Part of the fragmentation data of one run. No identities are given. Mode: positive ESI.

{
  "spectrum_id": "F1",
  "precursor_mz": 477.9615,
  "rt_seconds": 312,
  "masses": [399.0445,357.0534,346.0798,336.0749,308.0436,291.0577,290.9917,275.0026,261.0360,245.0496,230.0872,229.0845,217.0828,216.0266,215.0715,211.0452,201.0901,166.0449],
  "heights": [182,291,153,146,165,134,182,136,184,124,180,1000,323,148,211,124,189,325]
}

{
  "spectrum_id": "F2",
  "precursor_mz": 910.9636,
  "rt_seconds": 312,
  "masses": [459.1185,458.1184,457.1235,456.1204,410.1138,257.0802,230.0875,229.0865,217.0849,166.0417,156.0376,154.0411],
  "heights": [81,327,255,1000,49,164,40,311,90,98,44,134]
}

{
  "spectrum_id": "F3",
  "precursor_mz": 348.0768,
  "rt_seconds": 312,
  "masses": [291.1425,290.1369,245.1337,218.0833,207.0821,206.0814,205.0729,200.1190,192.0663,191.0566,190.0533,178.0865,174.8862,174.0590,174.0135,163.0597,144.0442,117.0407],
  "heights": [228,643,124,187,114,790,1000,129,129,137,240,240,109,127,132,119,114,109]
}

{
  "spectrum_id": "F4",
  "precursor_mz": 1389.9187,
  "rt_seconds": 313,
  "masses": [951.1774,482.0935,481.1047,480.0994,479.1043,478.1024,458.1189,456.1198],
  "heights": [50,51,131,425,258,1000,51,97]
}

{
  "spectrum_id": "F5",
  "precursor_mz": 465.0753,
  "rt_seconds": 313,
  "masses": [340.1668,339.1357,286.8781,284.1105,256.1078,244.0630,240.1086,230.0875,227.1235,213.1025,201.1075,196.1187,160.0755,158.0564,132.0807,130.0619,127.0449,108.0521],
  "heights": [1000,433,365,461,414,529,423,548,385,442,625,442,952,471,461,442,356,356]
}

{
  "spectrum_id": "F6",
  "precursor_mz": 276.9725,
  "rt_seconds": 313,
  "masses": [274.2773,226.9615,216.0762,215.0678,204.1739,201.0435,197.0591,184.0494,177.0511,164.0294,149.0652,145.0564,141.0655,140.8777,129.0696,105.8743,98.0047,96.9848],
  "heights": [381,381,400,1000,467,419,486,476,381,457,409,467,457,390,381,552,390,381]
}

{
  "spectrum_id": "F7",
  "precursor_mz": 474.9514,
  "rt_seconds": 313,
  "masses": [458.1109,456.1135,411.1174,343.0801,291.0567,277.0331,273.0392,259.0234,257.0808,245.0496,229.0860,217.0849,216.0753,215.0723,201.0903,189.0903,167.0453,154.0388],
  "heights": [442,371,337,404,283,279,483,279,363,508,1000,654,325,446,288,337,279,354]
}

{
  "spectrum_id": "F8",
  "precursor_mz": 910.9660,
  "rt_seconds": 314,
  "masses": [459.1167,458.1205,457.1228,456.1194,410.1102,257.0787,230.0874,229.0864,217.0840,166.0408,156.0355,154.0410],
  "heights": [50,177,268,1000,49,130,45,287,113,130,40,74]
}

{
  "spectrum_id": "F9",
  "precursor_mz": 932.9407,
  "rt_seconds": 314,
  "masses": [830.2704,497.1042,481.0990,480.8780,480.1000,479.1006,478.1023,458.1217,456.1270,443.5188,330.3889,298.0688,297.0707,296.0963,257.0815,251.8379,161.0581,154.0412],
  "heights": [51,50,112,59,185,316,1000,75,57,49,55,53,55,62,73,49,54,57]
}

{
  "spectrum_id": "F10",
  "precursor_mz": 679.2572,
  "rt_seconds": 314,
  "masses": [676.6622,665.5257,653.6875,647.8792,638.1741,487.9655,415.4789,399.2107,371.2351,366.0687,361.1729,360.1071,347.0948,331.2291,308.2112,263.1266,239.0887,139.0270],
  "heights": [710,693,597,581,645,790,629,581,871,581,565,629,1000,774,597,597,790,597]
}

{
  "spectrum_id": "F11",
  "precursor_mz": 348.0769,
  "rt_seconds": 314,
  "masses": [291.1514,290.1393,218.0702,206.0822,205.0708,204.9737,202.0449,190.0549,180.0081,175.0599,172.0395,162.0624,149.0384,144.0417,137.0418,118.0656,112.9600,105.0710],
  "heights": [382,600,364,491,1000,409,482,718,364,436,364,473,382,391,354,400,309,536]
}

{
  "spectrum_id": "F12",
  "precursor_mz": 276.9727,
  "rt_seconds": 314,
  "masses": [259.0810,252.0085,217.0858,216.0774,215.0693,211.1516,189.1632,181.9681,174.8414,170.9630,157.0322,155.0358,146.1250,141.9759,139.0294,125.0128,119.0690,110.9322],
  "heights": [315,426,481,287,1000,361,435,407,398,343,481,407,324,370,352,361,380,278]
}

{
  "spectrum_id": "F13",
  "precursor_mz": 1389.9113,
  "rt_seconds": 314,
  "masses": [1271.8335,1220.1232,773.0713,670.3453,636.0641,508.3225,500.0951,481.1006,480.0968,479.0995,478.1035,451.3026,445.1801,436.2681,414.4450,414.1412,329.8827,315.1153],
  "heights": [215,171,184,175,202,189,312,158,346,623,1000,202,193,180,175,167,158,162]
}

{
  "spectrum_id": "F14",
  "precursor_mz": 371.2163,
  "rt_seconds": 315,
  "masses": [312.6894,297.1793,296.1779,269.2638,268.2618,241.1150,240.1084,213.9750,212.0958,211.0813,209.0803,190.1116,171.0776,154.0635,144.0824,140.1487,131.0647,123.0567],
  "heights": [209,186,277,379,1000,403,312,182,202,182,178,190,225,190,348,217,190,190]
}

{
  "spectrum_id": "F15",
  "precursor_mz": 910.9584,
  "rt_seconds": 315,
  "masses": [847.9177,801.6526,688.7061,684.2580,643.6866,541.8481,458.1173,457.1250,456.1156,418.6616,418.3074,303.1206,257.0735,229.0887,197.9737,176.0753,152.0420,135.0131],
  "heights": [433,589,489,411,489,422,456,422,1000,567,500,411,500,400,489,611,489,500]
}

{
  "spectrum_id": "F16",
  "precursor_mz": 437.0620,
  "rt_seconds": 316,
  "masses": [389.2615,330.4111,317.8845,311.0834,307.8064,307.1224,303.1123,287.8939,270.9159,248.8969,203.0863,152.0692,133.0616],
  "heights": [1000,217,739,348,783,913,761,717,565,783,870,609,870]
}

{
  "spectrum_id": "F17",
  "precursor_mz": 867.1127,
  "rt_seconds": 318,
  "masses": [456.1711,455.1697,454.1687,453.1654],
  "heights": [43,161,312,1000]
}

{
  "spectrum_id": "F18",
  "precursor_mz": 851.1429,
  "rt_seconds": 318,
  "masses": [439.1997,438.1976,437.1920,393.2177],
  "heights": [101,349,1000,41]
}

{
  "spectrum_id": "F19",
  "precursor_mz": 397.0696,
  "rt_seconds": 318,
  "masses": [325.1681,297.1881,269.1073,258.1212,257.1094,256.1075,241.1163,240.1143,229.1226,225.0736,213.1062,211.0897,185.1068,183.0885,168.0791,145.0852,144.0844,117.0687],
  "heights": [377,222,357,208,227,985,237,845,237,246,266,512,1000,261,213,222,382,271]
}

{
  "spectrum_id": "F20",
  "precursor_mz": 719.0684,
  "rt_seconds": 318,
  "masses": [695.7073,631.2751,603.0693,571.7852,565.1277,536.2203,532.0804,482.8138,455.2140,438.1941,437.1913,417.3922,407.3209,306.2757,295.1145,215.9798,183.1784,158.1015],
  "heights": [111,130,108,91,96,108,84,84,94,382,1000,108,89,91,116,103,103,103]
}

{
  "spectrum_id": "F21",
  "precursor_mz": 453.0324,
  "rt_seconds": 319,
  "masses": [382.0776,324.1695,296.1809,258.1019,257.1053,257.0728,256.1099,255.1308,254.1237,241.0868,235.9328,229.0817,201.0860,185.8142,144.0777,141.9238,131.0967,119.0865],
  "heights": [290,1000,323,239,258,284,316,252,252,484,284,245,258,419,516,297,264,303]
}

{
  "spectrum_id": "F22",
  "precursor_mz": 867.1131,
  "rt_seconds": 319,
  "masses": [456.1724,455.1665,454.1712,453.1668],
  "heights": [53,210,436,1000]
}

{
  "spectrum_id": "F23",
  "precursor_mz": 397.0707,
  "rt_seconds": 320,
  "masses": [339.1913,324.1820,296.1823,282.1181,269.1367,268.1711,256.9617,256.1054,241.1106,241.1048,241.0901,241.0833,240.1519,240.1089,221.1732,185.1027,119.0844,110.9763],
  "heights": [449,449,377,490,388,388,357,1000,347,479,357,510,582,459,418,337,367,347]
}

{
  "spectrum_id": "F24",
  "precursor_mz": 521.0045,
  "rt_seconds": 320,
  "masses": [505.2540,459.1505,442.4762,438.1496,437.1925,417.1687,404.4737,404.1699,365.0911,342.0119,298.1344,275.0658,256.1137,254.1237,198.0159,145.0637,120.0921,99.0063],
  "heights": [465,386,386,475,1000,634,426,366,505,465,456,346,337,505,366,366,396,544]
}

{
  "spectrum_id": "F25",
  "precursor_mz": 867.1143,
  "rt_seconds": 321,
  "masses": [794.4402,762.0338,533.0868,455.1716,454.1659,453.1700,446.7823,443.7711,438.1874,437.8459,420.1581,391.7159,381.4362,257.1054,243.9420,175.0312,133.9815,120.0791],
  "heights": [89,104,80,117,492,1000,82,95,84,89,80,80,112,95,117,82,82,110]
}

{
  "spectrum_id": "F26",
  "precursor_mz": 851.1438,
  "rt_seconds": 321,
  "masses": [808.0201,807.9817,714.1016,675.9958,567.1213,565.1234,503.9399,439.1976,438.1959,437.1911,431.9439,417.7261,388.8378,352.6872,340.1265,326.9114,303.1176,176.0679],
  "heights": [118,101,72,84,95,78,72,84,253,1000,72,95,86,74,72,72,72,97]
}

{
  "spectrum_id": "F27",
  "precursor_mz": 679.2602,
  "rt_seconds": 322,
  "masses": [677.4338,609.4648,566.1030,550.1918,527.1066,495.9075,443.3392,434.8191,371.0324,314.8932,302.8715,259.0461,241.0812,218.9177,181.0513,172.0188,153.0894,137.0606],
  "heights": [1000,343,382,373,353,373,471,333,382,382,402,441,392,363,559,451,373,480]
}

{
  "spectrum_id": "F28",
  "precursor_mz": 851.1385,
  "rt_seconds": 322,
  "masses": [845.8335,823.0214,807.9973,807.9546,784.6756,778.1052,720.9413,696.8840,648.8278,629.3218,581.0506,566.1741,565.1043,552.6642,437.1883,367.0752,330.2520,188.0838],
  "heights": [256,293,1000,286,301,256,256,263,406,248,301,308,293,271,466,368,331,256]
}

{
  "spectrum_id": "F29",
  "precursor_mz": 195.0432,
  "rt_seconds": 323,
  "masses": [179.0963,167.0692,149.0580,146.0866,140.9581,137.0186,123.0766,121.0289,120.0812,101.9468,95.0483],
  "heights": [219,296,254,284,320,331,278,1000,219,124,533]
}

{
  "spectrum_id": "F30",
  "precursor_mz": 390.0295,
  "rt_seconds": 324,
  "masses": [312.1626,305.1161,304.1255,302.1259,261.0638,258.0868,258.0627,244.0471,234.0330,233.0553,232.0544,231.0429,230.0334,228.0634,197.0816,196.0380,169.0981,109.1016],
  "heights": [592,639,754,584,485,385,1000,615,600,769,854,615,446,415,385,385,385,615]
}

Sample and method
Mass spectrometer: maXis
Preparation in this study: Compounds diluted from 10 mM DMSO stock to 10 µM in methanol; Kinetex C18 column, 7 min water-acetonitrile gradient with 0.1% formic acid; maXis qTOF, positive ESI, data-dependent MS/MS.
Method: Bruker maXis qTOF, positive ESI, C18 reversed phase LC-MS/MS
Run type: standard
Data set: NIH Natural Products Library
Repository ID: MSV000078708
